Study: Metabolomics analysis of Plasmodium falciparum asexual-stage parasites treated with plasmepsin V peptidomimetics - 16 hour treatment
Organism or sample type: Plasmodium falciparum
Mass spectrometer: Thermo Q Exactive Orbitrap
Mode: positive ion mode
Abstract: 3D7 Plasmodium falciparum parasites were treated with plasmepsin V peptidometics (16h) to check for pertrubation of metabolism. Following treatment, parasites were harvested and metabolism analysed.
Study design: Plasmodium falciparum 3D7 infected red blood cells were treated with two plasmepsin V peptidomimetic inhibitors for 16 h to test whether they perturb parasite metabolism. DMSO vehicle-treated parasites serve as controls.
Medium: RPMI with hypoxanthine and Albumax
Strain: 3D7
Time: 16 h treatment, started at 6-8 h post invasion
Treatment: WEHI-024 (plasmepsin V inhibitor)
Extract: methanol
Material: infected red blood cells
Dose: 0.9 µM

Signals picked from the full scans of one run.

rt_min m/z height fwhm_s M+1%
1.61 195.065 4.8e4 15 -
1.61 885.293 4.4e4 12 -
1.61 633.346 3.7e4 6 -
1.62 896.283 3.4e4 6 -
1.62 128.964 3.1e4 4 -
1.65 874.803 3.0e4 10 -
1.67 373.232 5.0e4 32 -
1.69 340.190 4.0e4 13 -
1.69 340.339 3.6e4 9 -
1.69 227.138 3.2e4 9 -
1.69 447.346 3.1e4 9 -
1.72 227.199 4.6e4 17 -
1.72 623.827 3.6e4 9 -
1.72 244.263 3.4e4 22 -
1.75 1000.275 4.2e4 5 -
1.75 927.783 4.0e4 10 -
1.77 128.962 3.7e4 16 -
1.78 527.886 3.7e4 6 -
1.83 760.790 4.0e4 10 -
1.85 340.203 4.3e4 23 -
1.85 348.773 3.5e4 25 -
1.85 128.968 3.5e4 6 -
1.86 581.837 5.1e4 16 -
1.86 875.774 4.1e4 5 -
1.90 1200.713 3.5e4 13 -
1.91 717.330 4.6e4 21 -
1.91 832.812 3.6e4 5 -
1.91 128.943 3.3e4 11 -
1.93 528.855 6.5e4 14 -
1.93 199.169 4.3e4 18 -
1.96 231.185 3.4e4 8 -
1.96 227.212 3.2e4 10 -
1.96 1231.709 3.1e4 11 -
1.98 435.854 6.7e4 12 -
1.98 1178.731 6.6e4 40 -
1.98 790.319 5.5e4 8 -
1.98 1262.709 4.5e4 14 -
1.98 227.151 4.5e4 15 -
1.99 885.794 4.3e4 25 -
1.99 464.835 4.1e4 18 -
